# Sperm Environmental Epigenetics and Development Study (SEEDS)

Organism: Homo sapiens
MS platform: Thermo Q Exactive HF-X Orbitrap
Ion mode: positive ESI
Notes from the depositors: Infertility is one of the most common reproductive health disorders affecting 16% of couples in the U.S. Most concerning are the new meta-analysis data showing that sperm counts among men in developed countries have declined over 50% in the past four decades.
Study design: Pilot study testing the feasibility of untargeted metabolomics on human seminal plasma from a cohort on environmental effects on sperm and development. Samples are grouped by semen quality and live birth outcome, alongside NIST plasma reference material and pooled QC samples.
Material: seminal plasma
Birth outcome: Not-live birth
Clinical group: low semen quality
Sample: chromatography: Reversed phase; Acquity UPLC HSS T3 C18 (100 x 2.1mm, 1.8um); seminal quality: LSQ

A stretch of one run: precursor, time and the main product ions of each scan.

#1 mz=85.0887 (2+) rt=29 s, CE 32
55.0547 15
56.0501 17
56.9650 8
57.0575 74
58.0653 8
70.0653 58
71.0731 100
71.5748 6
71.9521 39
72.0809 5
83.0857 3
85.0872 4
112.1123 49

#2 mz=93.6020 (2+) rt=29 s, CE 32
55.0547 3
57.0576 46
58.0655 18
70.0652 10
71.0731 100
71.5750 5
72.0809 30
84.0810 19
85.0888 11
112.1122 42

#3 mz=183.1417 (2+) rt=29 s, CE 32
58.0654 32
61.0287 14
69.0338 20
70.0657 11
72.0807 18
84.0808 44
85.0286 13
85.0882 16
86.0600 14
97.0286 22
98.0967 61
103.1231 22
112.1122 100
115.1231 10
126.6078 28
129.1389 47
147.6123 16
155.1546 12
156.6187 15
158.0818 22
172.1809 12
176.0923 20

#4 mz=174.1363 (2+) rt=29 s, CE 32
58.0653 40
61.0290 9
69.0335 24
70.0655 12
72.0808 20
84.0809 54
85.0286 12
86.0601 17
97.0285 25
98.0836 13
98.0966 74
103.1236 24
105.6024 9
112.1122 100
126.6072 15
129.1388 56
132.6081 10
147.6121 12
155.1549 13
156.6182 12
158.0816 14
176.0918 21

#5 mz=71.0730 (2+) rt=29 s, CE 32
53.0392 4
55.0545 86
56.0498 56
57.0577 67
57.5594 3
58.0655 24
67.0542 17
68.0498 13
71.0740 24
82.0652 21
83.0853 5
84.0808 100
86.0969 4
101.7250 3
112.1120 36
123.0378 3
140.4843 3

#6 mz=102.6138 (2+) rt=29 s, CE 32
57.0576 26
58.0655 38
70.0656 4
71.0731 100
71.5749 12
71.9518 4
72.0809 49
84.0808 22
84.9598 31
85.0888 34
112.1122 41
113.1156 3
129.1389 6

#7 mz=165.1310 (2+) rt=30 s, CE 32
58.0654 31
68.9822 12
70.0654 11
71.0730 10
72.0807 20
81.0334 12
84.0809 47
85.0891 12
86.9928 14
97.0285 12
98.0965 57
101.0083 28
110.0599 9
112.1123 100
114.9878 32
119.0189 19
126.6078 9
129.1389 18
132.6075 15
132.9985 20
156.6191 16
158.0818 25

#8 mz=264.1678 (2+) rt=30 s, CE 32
69.0335 28
84.0809 64
96.0814 13
97.0291 16
98.0837 13
98.0965 81
99.0439 15
112.1122 24
127.1239 13
129.1393 26
158.0815 40
176.0918 100
177.1326 13
186.1373 34
195.1433 11
221.1498 21
228.1470 11
237.1545 14
245.9156 20
246.1574 32
255.1643 30
316.2277 12

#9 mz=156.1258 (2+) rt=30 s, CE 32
58.0654 27
69.0337 29
70.0654 17
71.0732 11
72.0809 23
81.0337 9
84.0808 56
85.0764 14
94.0649 9
98.0966 36
98.5943 11
110.0726 36
112.1122 100
118.1061 11
119.5997 9
129.1390 14
133.5963 10
133.6163 15
138.6064 11
147.6124 35
175.1188 9
183.1131 12

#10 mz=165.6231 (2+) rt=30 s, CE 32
58.0654 28
68.9821 13
70.0653 12
72.0809 21
81.0336 8
84.0808 48
85.0890 11
86.0597 9
86.9925 11
97.0283 14
98.0965 56
101.0088 22
110.0959 8
112.1122 100
114.9875 28
119.0192 15
126.6075 9
129.1387 20
132.6066 9
132.9986 20
156.6185 11
158.0815 23

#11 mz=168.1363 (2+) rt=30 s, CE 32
58.0654 45
69.0336 22
70.0651 13
72.0807 24
84.0809 55
84.9598 46
85.0879 11
85.9635 17
86.0603 16
98.0965 62
103.1236 16
105.9350 22
112.1121 100
128.0705 17
129.1389 38
132.6081 12
141.6122 12
146.0810 42
149.9606 19
150.6158 12
155.1548 13
159.1171 10

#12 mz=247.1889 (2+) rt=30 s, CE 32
58.0655 14
84.0808 100
84.9597 31
98.0968 22
112.1121 80
127.1235 14
128.0713 19
129.1388 99
130.0509 18
130.0863 44
147.1130 38
158.9278 39
176.0907 18
186.9227 39
200.9725 26
202.9221 22
203.2234 36
214.9176 79
217.0777 13
218.9833 47
226.0815 15
232.9280 65

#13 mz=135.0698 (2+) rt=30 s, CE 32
58.0655 15
70.0649 9
70.9796 38
72.0807 12
84.0809 43
84.9597 100
85.0867 6
86.9044 6
88.9527 21
88.9902 21
96.0445 7
97.0705 14
98.0788 10
98.0966 17
107.0006 10
112.1120 18
116.9858 11
124.0753 11
125.6013 10
126.0975 7
126.6068 20
141.1005 9

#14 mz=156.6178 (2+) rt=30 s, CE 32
58.0654 26
69.0335 25
70.0653 17
71.0733 12
72.0809 26
84.0809 51
84.9437 13
84.9600 22
85.0757 11
98.0965 40
98.5940 12
100.9391 12
110.0724 44
112.1122 100
113.1154 10
119.5999 9
129.1379 14
133.5961 11
133.6160 11
147.6125 33
175.1192 13
183.1130 10

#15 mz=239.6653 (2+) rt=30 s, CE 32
72.0809 9
84.0809 58
84.9598 100
85.0752 6
88.9527 7
98.0966 18
102.9704 7
112.0760 6
112.1123 12
113.1073 5
127.1231 8
129.1388 12
139.1230 14
155.1546 7
157.1339 10
160.0970 14
170.1655 5
194.8938 6
212.9050 31
220.9441 20
221.9451 5
230.9153 9

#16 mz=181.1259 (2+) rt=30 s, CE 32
58.0654 28
72.0809 17
74.0601 7
84.0809 16
84.9598 100
85.0888 11
86.0964 5
93.6020 5
98.0965 35
100.9586 5
102.0551 18
102.9702 9
103.1231 15
112.1122 33
113.0231 6
116.9859 6
128.0708 6
129.1386 16
130.9651 6
134.9964 5
148.9762 11
198.0763 27

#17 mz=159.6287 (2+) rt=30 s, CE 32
64.9366 4
70.0288 6
82.9470 14
96.9627 100
98.9421 10
108.9265 7
112.1120 7
113.0448 4
126.9368 9
129.1387 7
131.0554 4
140.9526 22

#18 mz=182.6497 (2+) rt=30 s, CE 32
58.0655 36
61.0285 20
69.0336 29
72.0807 19
84.0809 53
85.0279 13
86.0596 18
97.0283 27
98.0965 65
103.1232 27
112.1122 100
114.1144 13
120.6075 12
126.6074 36
127.0385 15
129.1388 68
132.6070 14
147.6133 25
155.1552 14
156.6178 19
158.0831 23
176.0915 24

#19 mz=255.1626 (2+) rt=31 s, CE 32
69.0335 15
84.0808 65
84.9598 16
86.9928 17
98.0838 15
98.0970 57
112.1122 26
114.9876 15
129.1387 25
132.9983 20
158.0814 24
176.0919 56
178.9168 19
186.1371 23
196.9274 85
212.9226 14
214.9379 61
218.9115 16
227.0929 14
236.9202 42
240.9171 100
258.9279 86

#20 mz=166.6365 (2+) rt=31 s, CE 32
58.0655 7
72.0809 4
84.0445 12
84.0809 9
84.9598 100
85.0884 7
86.0600 14
98.0601 3
98.0963 4
102.9702 5
110.0965 4
112.1121 18
115.1234 3
129.1389 12
130.0500 6
130.9653 15
148.9762 4
149.6100 17
158.6151 7
187.1080 3

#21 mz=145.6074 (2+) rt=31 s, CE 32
58.0653 7
72.0808 100
75.0916 9
84.0805 4
84.9598 8
100.9584 4
112.1122 35
129.1386 25

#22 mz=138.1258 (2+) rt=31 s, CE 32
58.0654 88
70.0653 8
71.0730 24
72.0809 75
84.0443 17
84.0808 57
84.9598 29
85.0886 33
86.0601 32
88.9529 8
96.0445 13
98.0964 58
106.5912 14
106.6091 10
112.1121 100
113.1151 7
121.0806 8
124.5915 11
129.1387 23
130.0505 15
130.0861 16
155.1541 10

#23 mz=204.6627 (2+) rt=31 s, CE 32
84.0808 42
85.0844 5
112.1121 31
113.1156 53
129.1053 9
129.1387 52
130.1421 100
187.1082 15

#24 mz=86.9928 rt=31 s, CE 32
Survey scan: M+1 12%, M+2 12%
68.9823 100
86.9929 26

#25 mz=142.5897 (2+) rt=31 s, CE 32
56.9651 3
66.9334 19
67.0545 5
83.0422 12
83.0603 3
84.0809 28
84.9442 42
84.9598 12
98.9595 100
100.9389 27
110.0714 80
110.9231 15
111.0745 7
112.1127 3
128.9335 25
130.0872 3
138.9298 3
155.0934 4
156.0779 6

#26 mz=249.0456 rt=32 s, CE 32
84.9598 42
101.0082 3
129.0035 41
143.0190 26
147.0141 14
155.0198 3
159.0144 4
161.0301 5
170.9451 7
174.9002 6
188.9567 5
189.0247 50
198.9403 31
216.9510 100
217.9522 3
220.9828 6
234.9621 25
249.0441 14

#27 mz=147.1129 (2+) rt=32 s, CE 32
84.0808 100
130.0864 62
147.1132 6

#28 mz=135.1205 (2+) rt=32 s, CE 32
62.5127 5
67.2446 6
70.9799 28
84.9598 100
88.9524 22
88.9902 18
92.1757 6
116.9847 10

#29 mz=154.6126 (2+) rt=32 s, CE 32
58.0655 18
61.0285 10
70.0653 9
71.0734 10
72.0809 47
80.9313 19
82.9471 100
84.0809 45
84.9600 22
85.9635 11
86.0602 17
92.0785 11
98.0964 53
98.9421 81
104.5947 10
105.0866 9
110.0975 8
112.1122 42
126.9370 67
135.9458 8
136.0011 8
144.9473 23

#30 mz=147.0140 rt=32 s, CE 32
84.0809 100
130.0865 54

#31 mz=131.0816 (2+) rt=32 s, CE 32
84.0806 8
84.9276 8
84.9598 100
85.0844 26
86.9431 10
102.9376 11
112.9222 4

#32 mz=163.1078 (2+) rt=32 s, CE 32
68.9322 4
82.0653 6
82.9467 4
84.9597 100
86.9428 14
98.9873 4
100.0757 5
100.9584 99
102.9377 7
112.9218 5
126.9371 8
127.0253 4
128.0706 21
130.9329 9
144.9483 23
144.9943 4
145.0348 19
145.0979 3

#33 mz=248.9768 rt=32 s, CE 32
84.0806 3
84.9598 34
90.9767 14
129.0035 27
143.0190 20
147.0143 14
159.0146 3
161.0304 5
170.9447 5
174.9009 5
188.9623 6
189.0248 41
198.9399 17
203.0711 7
216.9510 100
220.9819 4
234.9617 33

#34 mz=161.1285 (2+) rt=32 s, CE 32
66.9339 3
84.9439 12
84.9597 22
98.9596 100
99.9609 7
100.9388 9
110.9234 6
128.9338 8
142.9496 23

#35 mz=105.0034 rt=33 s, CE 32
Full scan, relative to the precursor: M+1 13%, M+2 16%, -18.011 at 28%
68.9823 100
69.9824 4
86.9928 57
105.0032 13

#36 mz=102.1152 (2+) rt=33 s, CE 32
58.0656 5
71.0731 12
71.9519 9
72.0812 7
84.0809 3
84.9598 100
85.0889 7
112.1125 6

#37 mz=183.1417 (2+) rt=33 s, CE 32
50.2310 18
58.0653 52
69.0335 30
72.0810 28
84.0814 63
86.0606 27
89.6211 15
97.0289 29
98.0967 65
105.6810 17
112.1125 100
122.7130 19
126.6070 47
129.1389 85
135.1213 25
147.6125 22
158.0815 33
307.9194 18

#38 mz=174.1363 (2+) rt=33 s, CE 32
58.0656 41
69.0339 19
72.0807 22
84.0806 54
84.9442 22
86.0601 18
97.0287 27
98.0836 22
98.0968 72
98.9602 53
100.9394 14
103.1227 23
112.1122 100
126.6076 20
128.9340 28
129.1392 65
142.9503 20
151.6097 15
156.6176 21
158.0815 18
165.6239 47
176.0918 21

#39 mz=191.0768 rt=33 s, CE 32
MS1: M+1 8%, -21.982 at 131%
122.9242 1
191.0767 100

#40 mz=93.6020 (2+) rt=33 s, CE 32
57.0576 36
58.0655 14
70.0653 10
71.0731 100
71.5747 6
72.0809 29
84.0808 14
85.0887 17
112.1121 43

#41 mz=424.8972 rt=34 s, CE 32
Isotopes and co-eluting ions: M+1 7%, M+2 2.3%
90.9767 94
106.9507 9
158.9639 3
220.9345 100
288.9217 82

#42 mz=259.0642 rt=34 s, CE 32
122.9247 39
191.0768 100

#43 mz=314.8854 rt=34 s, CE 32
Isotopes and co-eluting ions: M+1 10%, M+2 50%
90.9768 100
112.1128 3
129.1383 4
158.9647 6
178.0642 5
246.0340 5
246.8979 5
268.1369 4
269.1318 14

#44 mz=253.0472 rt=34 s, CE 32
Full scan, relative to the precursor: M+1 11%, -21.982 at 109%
72.0810 4
84.0809 2
85.0281 2
253.0502 100

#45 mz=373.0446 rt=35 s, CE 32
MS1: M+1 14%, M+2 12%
90.9766 11
106.9507 7
122.9246 4
191.0769 100
236.9100 9
237.0697 54
288.0946 4
304.8965 10
305.0542 25
305.1206 50

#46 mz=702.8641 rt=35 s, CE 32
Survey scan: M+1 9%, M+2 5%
90.9768 40
158.9642 43
226.9516 100
294.9388 7
362.9267 25
430.9148 8

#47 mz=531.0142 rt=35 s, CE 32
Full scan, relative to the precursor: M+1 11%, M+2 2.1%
122.9248 10
191.0770 100
242.9255 4
258.8999 4
259.0647 7
327.0517 28

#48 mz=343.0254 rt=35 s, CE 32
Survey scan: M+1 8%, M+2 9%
191.0768 13
207.0505 100

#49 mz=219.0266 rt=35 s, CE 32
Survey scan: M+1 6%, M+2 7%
82.9449 100
90.9767 30
159.0508 10
177.0610 5

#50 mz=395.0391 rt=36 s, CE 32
80.9478 6
82.9447 5
106.9506 4
122.9247 47
190.9125 5
191.0769 100
200.0408 10
201.0436 4
259.0644 5
327.0516 6

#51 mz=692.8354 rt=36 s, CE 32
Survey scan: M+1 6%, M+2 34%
80.9480 25
90.9770 24
96.9222 36
98.9189 26
112.8958 66
114.8937 27
120.0035 30
150.0139 91
165.9875 45
177.0255 46
191.0763 40
200.0408 100
207.0515 21
216.0145 49
216.9232 26
219.0826 51
226.9515 28
234.8948 17
235.0579 18
244.8711 18
283.0706 55
299.0427 26

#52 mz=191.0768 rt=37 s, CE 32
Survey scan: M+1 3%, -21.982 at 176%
62.9819 2
170.1009 2
173.0298 21
191.0777 100

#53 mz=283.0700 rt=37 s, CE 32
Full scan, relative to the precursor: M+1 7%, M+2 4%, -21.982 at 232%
152.9598 1
239.0441 1
283.0700 100

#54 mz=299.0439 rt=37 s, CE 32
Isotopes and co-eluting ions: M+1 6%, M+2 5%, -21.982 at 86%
281.0525 1
299.0439 100

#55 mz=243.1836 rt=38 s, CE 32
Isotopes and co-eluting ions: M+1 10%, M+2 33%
104.1071 100

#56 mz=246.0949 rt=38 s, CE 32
104.1070 100
105.1107 95

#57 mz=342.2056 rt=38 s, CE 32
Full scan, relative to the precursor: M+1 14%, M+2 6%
104.1071 100

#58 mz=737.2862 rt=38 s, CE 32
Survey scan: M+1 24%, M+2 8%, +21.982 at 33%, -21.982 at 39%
261.0878 100
499.1862 10

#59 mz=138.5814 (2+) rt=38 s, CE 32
56.0498 18
70.0470 6
84.0445 100
84.0808 96
85.0286 11
85.0479 5
85.0843 5
107.0654 20
115.5787 17
129.1028 6
130.0865 80
131.0896 6
147.1130 22
150.0918 4

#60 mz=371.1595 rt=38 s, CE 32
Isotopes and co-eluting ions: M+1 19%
131.1179 5
133.0607 5
239.1059 100

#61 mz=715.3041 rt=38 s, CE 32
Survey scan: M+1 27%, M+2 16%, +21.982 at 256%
239.1060 100

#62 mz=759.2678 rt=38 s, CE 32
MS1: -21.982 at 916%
261.0880 9
280.0922 5
283.0698 100
521.1691 15

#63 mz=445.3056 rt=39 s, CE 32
104.1073 38
239.1061 100
263.0842 22
317.0472 8
